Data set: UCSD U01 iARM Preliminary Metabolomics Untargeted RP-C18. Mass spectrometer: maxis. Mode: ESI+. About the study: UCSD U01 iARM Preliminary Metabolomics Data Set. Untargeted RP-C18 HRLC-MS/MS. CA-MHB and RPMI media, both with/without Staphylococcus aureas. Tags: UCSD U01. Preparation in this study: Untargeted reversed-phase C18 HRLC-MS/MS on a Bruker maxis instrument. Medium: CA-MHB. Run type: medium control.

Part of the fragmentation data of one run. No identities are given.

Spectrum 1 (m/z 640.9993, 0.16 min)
| m/z | rel. int. |
|---|---|
| 637.992 | 32 |
| 622.006 | 20 |
| 612.090 | 20 |
| 611.181 | 26 |
| 603.031 | 27 |
| 602.023 | 100 |
| 582.003 | 43 |
| 553.760 | 21 |
| 542.771 | 22 |
| 535.911 | 22 |
| 502.816 | 29 |
| 464.856 | 20 |
| 459.339 | 29 |
| 408.849 | 22 |
| 395.837 | 22 |
| 393.973 | 22 |
| 389.774 | 25 |
| 342.988 | 24 |
| 332.899 | 24 |
| 270.977 | 28 |
| 169.962 | 22 |
| 114.972 | 31 |

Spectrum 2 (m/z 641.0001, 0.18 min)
| m/z | rel. int. |
|---|---|
| 640.996 | 26 |
| 604.027 | 28 |
| 603.071 | 22 |
| 603.022 | 22 |
| 602.019 | 100 |
| 582.043 | 39 |
| 552.746 | 25 |
| 550.337 | 25 |
| 538.022 | 44 |
| 500.225 | 23 |
| 470.699 | 23 |
| 455.980 | 20 |
| 452.793 | 21 |
| 450.951 | 24 |
| 444.993 | 29 |
| 427.941 | 21 |
| 417.869 | 22 |
| 413.989 | 26 |
| 352.030 | 26 |
| 317.992 | 30 |
| 279.167 | 22 |
| 162.028 | 26 |

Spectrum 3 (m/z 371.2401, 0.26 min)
| m/z | rel. int. |
|---|---|
| 257.101 | 6 |
| 255.164 | 18 |
| 254.161 | 100 |
| 237.134 | 5 |
| 235.118 | 8 |
| 196.116 | 7 |
| 195.113 | 81 |
| 194.128 | 17 |
| 167.118 | 8 |
| 164.032 | 5 |
| 140.068 | 4 |
| 118.087 | 53 |

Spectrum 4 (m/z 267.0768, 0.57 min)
| m/z | rel. int. |
|---|---|
| 211.142 | 6 |
| 203.079 | 5 |
| 176.057 | 8 |
| 166.087 | 20 |
| 149.060 | 5 |
| 121.086 | 15 |
| 120.082 | 100 |
| 118.066 | 5 |
| 110.072 | 15 |
| 107.050 | 6 |
| 103.054 | 15 |
| 100.077 | 12 |
| 93.046 | 5 |

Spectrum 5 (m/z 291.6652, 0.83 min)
| m/z | rel. int. |
|---|---|
| 263.087 | 32 |
| 254.150 | 25 |
| 247.106 | 21 |
| 240.133 | 88 |
| 239.149 | 23 |
| 223.074 | 18 |
| 222.125 | 19 |
| 219.162 | 18 |
| 215.142 | 58 |
| 195.111 | 38 |
| 146.064 | 24 |
| 139.084 | 33 |
| 138.126 | 20 |
| 134.074 | 27 |
| 130.083 | 15 |
| 129.102 | 100 |
| 124.098 | 16 |
| 119.048 | 16 |
| 84.977 | 16 |
| 84.962 | 18 |
| 84.084 | 35 |
| 84.047 | 24 |

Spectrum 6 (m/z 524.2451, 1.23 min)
| m/z | rel. int. |
|---|---|
| 341.217 | 4 |
| 265.133 | 11 |
| 264.131 | 100 |
| 263.136 | 4 |
| 262.128 | 6 |
| 261.122 | 25 |
| 244.166 | 7 |
| 136.075 | 8 |

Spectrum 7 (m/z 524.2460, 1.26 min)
| m/z | rel. int. |
|---|---|
| 341.218 | 5 |
| 265.135 | 14 |
| 264.131 | 100 |
| 262.124 | 7 |
| 261.124 | 23 |
| 155.081 | 5 |

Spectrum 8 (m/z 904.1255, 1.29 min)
| m/z | rel. int. |
|---|---|
| 705.976 | 5 |
| 646.016 | 5 |
| 645.012 | 30 |
| 644.009 | 100 |
| 510.135 | 4 |
| 500.069 | 4 |
| 309.184 | 4 |
| 301.111 | 4 |
| 300.118 | 4 |
| 298.114 | 12 |
| 285.108 | 9 |
| 284.106 | 11 |
| 283.104 | 57 |
| 257.781 | 4 |

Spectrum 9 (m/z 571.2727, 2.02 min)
| m/z | rel. int. |
|---|---|
| 428.214 | 10 |
| 368.106 | 8 |
| 367.157 | 25 |
| 357.177 | 11 |
| 340.162 | 10 |
| 339.169 | 15 |
| 313.148 | 7 |
| 286.102 | 34 |
| 268.093 | 46 |
| 258.110 | 11 |
| 257.130 | 8 |
| 242.076 | 10 |
| 240.102 | 15 |
| 230.112 | 10 |
| 217.130 | 9 |
| 215.141 | 8 |
| 211.116 | 10 |
| 188.110 | 13 |
| 187.138 | 10 |
| 187.108 | 100 |
| 185.058 | 14 |
| 120.079 | 7 |

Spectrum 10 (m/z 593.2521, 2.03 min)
| m/z | rel. int. |
|---|---|
| 593.255 | 100 |
| 567.116 | 13 |
| 522.220 | 57 |
| 512.540 | 14 |
| 504.204 | 23 |
| 449.116 | 15 |
| 426.277 | 12 |
| 402.067 | 12 |
| 401.159 | 12 |
| 348.091 | 13 |
| 332.159 | 21 |
| 324.193 | 12 |
| 316.116 | 13 |
| 313.108 | 16 |
| 300.163 | 12 |
| 209.091 | 11 |
| 185.163 | 12 |
| 165.990 | 13 |
| 147.079 | 12 |
| 145.003 | 11 |
| 136.078 | 13 |
| 132.052 | 14 |

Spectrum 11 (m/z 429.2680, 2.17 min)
| m/z | rel. int. |
|---|---|
| 410.121 | 15 |
| 330.207 | 25 |
| 302.130 | 14 |
| 294.917 | 13 |
| 252.014 | 14 |
| 247.128 | 14 |
| 246.119 | 16 |
| 243.131 | 19 |
| 233.199 | 14 |
| 233.153 | 14 |
| 215.137 | 28 |
| 211.141 | 32 |
| 209.111 | 15 |
| 203.108 | 19 |
| 197.128 | 100 |
| 183.147 | 55 |
| 183.117 | 19 |
| 170.139 | 13 |
| 169.135 | 47 |
| 155.119 | 33 |
| 141.136 | 14 |
| 132.106 | 21 |

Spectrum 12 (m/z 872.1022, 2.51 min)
| m/z | rel. int. |
|---|---|
| 645.015 | 10 |
| 644.011 | 100 |
| 520.079 | 4 |
| 519.472 | 4 |
| 252.092 | 5 |
| 251.083 | 23 |
| 205.793 | 4 |

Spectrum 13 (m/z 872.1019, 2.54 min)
| m/z | rel. int. |
|---|---|
| 700.299 | 5 |
| 683.645 | 5 |
| 646.007 | 5 |
| 645.011 | 29 |
| 644.011 | 100 |
| 636.617 | 5 |
| 623.350 | 5 |
| 622.036 | 7 |
| 579.429 | 5 |
| 571.746 | 6 |
| 558.458 | 5 |
| 527.591 | 6 |
| 503.035 | 5 |
| 500.101 | 5 |
| 483.950 | 5 |
| 477.204 | 5 |
| 464.509 | 5 |
| 360.185 | 5 |
| 253.070 | 9 |
| 252.086 | 12 |
| 251.081 | 39 |
| 181.098 | 5 |

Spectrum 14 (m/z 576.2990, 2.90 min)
| m/z | rel. int. |
|---|---|
| 429.214 | 43 |
| 428.212 | 86 |
| 419.723 | 27 |
| 376.186 | 49 |
| 363.171 | 38 |
| 340.658 | 32 |
| 331.162 | 44 |
| 314.171 | 100 |
| 266.124 | 45 |
| 249.095 | 36 |
| 245.128 | 61 |
| 242.132 | 27 |
| 235.117 | 52 |
| 229.155 | 49 |
| 226.118 | 61 |
| 217.125 | 79 |
| 217.080 | 38 |
| 215.136 | 49 |
| 185.093 | 33 |
| 167.084 | 26 |
| 155.093 | 50 |
| 110.072 | 38 |

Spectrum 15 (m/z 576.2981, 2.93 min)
| m/z | rel. int. |
|---|---|
| 573.317 | 23 |
| 500.235 | 24 |
| 470.247 | 25 |
| 429.215 | 25 |
| 428.213 | 100 |
| 419.721 | 25 |
| 364.182 | 30 |
| 363.172 | 30 |
| 331.162 | 51 |
| 314.170 | 84 |
| 266.124 | 64 |
| 259.133 | 24 |
| 245.127 | 40 |
| 235.120 | 23 |
| 229.152 | 36 |
| 226.119 | 28 |
| 217.123 | 53 |
| 208.111 | 28 |
| 187.144 | 25 |
| 155.090 | 22 |
| 130.086 | 24 |
| 101.071 | 29 |

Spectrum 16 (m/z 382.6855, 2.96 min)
| m/z | rel. int. |
|---|---|
| 380.198 | 14 |
| 363.172 | 38 |
| 345.165 | 15 |
| 330.163 | 13 |
| 282.134 | 12 |
| 267.128 | 16 |
| 266.123 | 69 |
| 259.136 | 35 |
| 252.145 | 12 |
| 249.098 | 28 |
| 237.128 | 24 |
| 235.117 | 33 |
| 208.106 | 12 |
| 207.124 | 21 |
| 195.083 | 18 |
| 166.062 | 13 |
| 162.103 | 14 |
| 155.092 | 29 |
| 123.055 | 15 |
| 110.072 | 100 |
| 107.058 | 12 |
| 84.049 | 15 |

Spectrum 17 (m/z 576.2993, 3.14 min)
| m/z | rel. int. |
|---|---|
| 573.310 | 21 |
| 500.237 | 18 |
| 429.211 | 25 |
| 428.212 | 54 |
| 363.179 | 64 |
| 331.160 | 27 |
| 314.170 | 95 |
| 305.163 | 16 |
| 267.125 | 22 |
| 266.125 | 41 |
| 259.135 | 32 |
| 245.126 | 23 |
| 236.119 | 23 |
| 235.118 | 40 |
| 226.118 | 45 |
| 218.123 | 28 |
| 217.118 | 100 |
| 195.110 | 17 |
| 166.063 | 19 |
| 155.093 | 23 |
| 120.082 | 37 |
| 110.071 | 39 |

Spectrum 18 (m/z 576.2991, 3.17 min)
| m/z | rel. int. |
|---|---|
| 573.312 | 21 |
| 545.318 | 17 |
| 429.213 | 20 |
| 428.210 | 59 |
| 363.179 | 40 |
| 339.202 | 24 |
| 331.158 | 27 |
| 315.168 | 19 |
| 314.169 | 100 |
| 266.125 | 40 |
| 259.133 | 19 |
| 245.126 | 18 |
| 235.118 | 60 |
| 229.157 | 17 |
| 226.118 | 19 |
| 217.119 | 86 |
| 215.138 | 20 |
| 195.111 | 17 |
| 183.151 | 21 |
| 155.094 | 24 |
| 126.055 | 16 |
| 110.070 | 56 |

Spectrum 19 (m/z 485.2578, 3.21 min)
| m/z | rel. int. |
|---|---|
| 388.221 | 9 |
| 387.224 | 18 |
| 370.211 | 8 |
| 341.178 | 12 |
| 268.169 | 10 |
| 254.146 | 6 |
| 245.128 | 10 |
| 244.132 | 17 |
| 243.133 | 73 |
| 225.119 | 10 |
| 211.143 | 17 |
| 198.131 | 16 |
| 197.128 | 100 |
| 184.155 | 6 |
| 183.149 | 44 |
| 169.136 | 14 |
| 147.078 | 7 |
| 133.109 | 7 |
| 132.103 | 52 |
| 120.079 | 19 |
| 110.072 | 8 |
| 86.099 | 20 |

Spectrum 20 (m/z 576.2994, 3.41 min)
| m/z | rel. int. |
|---|---|
| 573.313 | 11 |
| 517.262 | 9 |
| 500.233 | 13 |
| 428.210 | 27 |
| 363.175 | 50 |
| 345.164 | 11 |
| 331.160 | 15 |
| 315.152 | 15 |
| 314.170 | 80 |
| 266.124 | 39 |
| 259.134 | 9 |
| 249.096 | 12 |
| 245.128 | 15 |
| 235.119 | 42 |
| 226.118 | 14 |
| 218.120 | 15 |
| 217.119 | 100 |
| 195.113 | 10 |
| 183.148 | 9 |
| 155.092 | 24 |
| 120.084 | 11 |
| 110.072 | 45 |

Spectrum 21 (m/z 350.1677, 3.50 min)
| m/z | rel. int. |
|---|---|
| 350.167 | 100 |
| 331.960 | 12 |
| 285.089 | 16 |
| 253.151 | 13 |
| 252.103 | 14 |
| 251.166 | 12 |
| 251.139 | 14 |
| 251.100 | 78 |
| 250.111 | 17 |
| 249.108 | 14 |
| 244.164 | 15 |
| 239.140 | 13 |
| 227.077 | 12 |
| 211.147 | 23 |
| 207.103 | 25 |
| 205.096 | 24 |
| 187.016 | 15 |
| 170.053 | 13 |
| 140.069 | 18 |
| 125.070 | 16 |
| 120.082 | 25 |
| 86.096 | 18 |

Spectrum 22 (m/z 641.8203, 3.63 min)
| m/z | rel. int. |
|---|---|
| 574.315 | 9 |
| 573.314 | 9 |
| 430.211 | 10 |
| 429.207 | 26 |
| 397.164 | 23 |
| 380.673 | 10 |
| 380.171 | 12 |
| 363.174 | 18 |
| 315.173 | 16 |
| 314.170 | 100 |
| 276.108 | 7 |
| 269.105 | 31 |
| 266.123 | 9 |
| 241.111 | 7 |
| 235.120 | 19 |
| 218.123 | 16 |
| 217.118 | 71 |
| 207.122 | 7 |
| 195.114 | 10 |
| 166.063 | 7 |
| 110.073 | 9 |
| 101.069 | 7 |

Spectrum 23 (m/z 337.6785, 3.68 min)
| m/z | rel. int. |
|---|---|
| 262.127 | 5 |
| 261.123 | 18 |
| 245.133 | 12 |
| 244.129 | 100 |
| 234.131 | 12 |
| 233.129 | 48 |
| 227.104 | 29 |
| 171.113 | 8 |
| 162.091 | 4 |
| 148.079 | 9 |
| 147.077 | 66 |
| 144.122 | 6 |
| 143.118 | 65 |
| 137.079 | 8 |
| 136.076 | 46 |
| 131.055 | 7 |
| 130.051 | 45 |
| 119.051 | 10 |
| 115.088 | 6 |
| 84.047 | 9 |

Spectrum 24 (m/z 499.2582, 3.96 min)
| m/z | rel. int. |
|---|---|
| 475.213 | 33 |
| 474.208 | 100 |
| 447.218 | 8 |
| 446.214 | 28 |
| 364.178 | 14 |
| 363.176 | 75 |
| 347.154 | 19 |
| 346.150 | 73 |
| 318.156 | 16 |
| 315.173 | 11 |
| 314.169 | 52 |
| 302.160 | 14 |
| 296.158 | 12 |
| 266.124 | 23 |
| 218.121 | 17 |
| 217.118 | 99 |
| 209.092 | 9 |
| 199.107 | 9 |
| 191.082 | 44 |
| 181.096 | 24 |
| 155.093 | 29 |
| 110.072 | 36 |

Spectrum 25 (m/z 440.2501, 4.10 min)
| m/z | rel. int. |
|---|---|
| 343.148 | 26 |
| 342.145 | 83 |
| 296.147 | 18 |
| 264.126 | 18 |
| 244.129 | 100 |
| 227.100 | 25 |
| 223.150 | 24 |
| 217.133 | 26 |
| 211.143 | 19 |
| 209.088 | 20 |
| 197.124 | 23 |
| 197.102 | 20 |
| 195.112 | 20 |
| 187.107 | 20 |
| 183.150 | 35 |
| 169.133 | 28 |
| 167.081 | 20 |
| 147.080 | 42 |
| 137.107 | 21 |
| 136.076 | 27 |
| 130.051 | 34 |
| 129.101 | 44 |

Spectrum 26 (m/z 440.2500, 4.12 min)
| m/z | rel. int. |
|---|---|
| 342.133 | 9 |
| 323.168 | 11 |
| 294.182 | 10 |
| 292.169 | 8 |
| 244.128 | 100 |
| 227.136 | 10 |
| 227.102 | 10 |
| 217.134 | 8 |
| 216.148 | 12 |
| 215.139 | 36 |
| 209.130 | 9 |
| 199.139 | 10 |
| 198.125 | 13 |
| 197.131 | 14 |
| 186.123 | 10 |
| 169.133 | 30 |
| 147.078 | 41 |
| 142.122 | 38 |
| 130.050 | 10 |
| 127.087 | 11 |
| 120.082 | 12 |
| 110.073 | 11 |

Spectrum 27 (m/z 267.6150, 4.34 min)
| m/z | rel. int. |
|---|---|
| 265.190 | 89 |
| 259.059 | 43 |
| 242.045 | 34 |
| 231.062 | 29 |
| 228.063 | 100 |
| 226.069 | 35 |
| 225.014 | 35 |
| 210.061 | 51 |
| 201.050 | 37 |
| 199.042 | 29 |
| 198.102 | 39 |
| 192.050 | 32 |
| 190.034 | 28 |
| 189.096 | 30 |
| 188.023 | 29 |
| 180.085 | 34 |
| 176.022 | 34 |
| 158.013 | 55 |
| 151.123 | 73 |
| 144.031 | 40 |
| 140.003 | 32 |
| 138.021 | 36 |

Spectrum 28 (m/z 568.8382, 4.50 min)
| m/z | rel. int. |
|---|---|
| 553.335 | 4 |
| 469.246 | 6 |
| 468.245 | 24 |
| 340.204 | 4 |
| 339.202 | 20 |
| 243.134 | 7 |
| 231.117 | 11 |
| 230.114 | 100 |
| 227.121 | 7 |
| 226.119 | 38 |
| 213.087 | 20 |
| 198.123 | 9 |
| 183.150 | 5 |
| 133.061 | 9 |
| 129.104 | 8 |
| 115.088 | 5 |

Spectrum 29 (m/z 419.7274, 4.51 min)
| m/z | rel. int. |
|---|---|
| 399.202 | 18 |
| 365.217 | 11 |
| 338.225 | 9 |
| 337.222 | 42 |
| 302.150 | 6 |
| 252.134 | 29 |
| 245.128 | 36 |
| 240.170 | 19 |
| 231.115 | 9 |
| 230.114 | 82 |
| 224.139 | 6 |
| 218.137 | 9 |
| 217.134 | 67 |
| 213.087 | 31 |
| 184.152 | 7 |
| 183.150 | 60 |
| 156.084 | 9 |
| 155.082 | 100 |
| 138.128 | 9 |
| 133.061 | 12 |
| 127.087 | 23 |
| 120.081 | 15 |

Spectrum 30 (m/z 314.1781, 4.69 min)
| m/z | rel. int. |
|---|---|
| 302.149 | 12 |
| 245.127 | 38 |
| 223.155 | 4 |
| 218.138 | 17 |
| 217.133 | 100 |
| 201.136 | 4 |
| 156.085 | 5 |
| 155.081 | 27 |
| 127.088 | 5 |
| 121.085 | 7 |
| 120.082 | 31 |
| 110.071 | 6 |
| 103.055 | 4 |
| 86.097 | 4 |
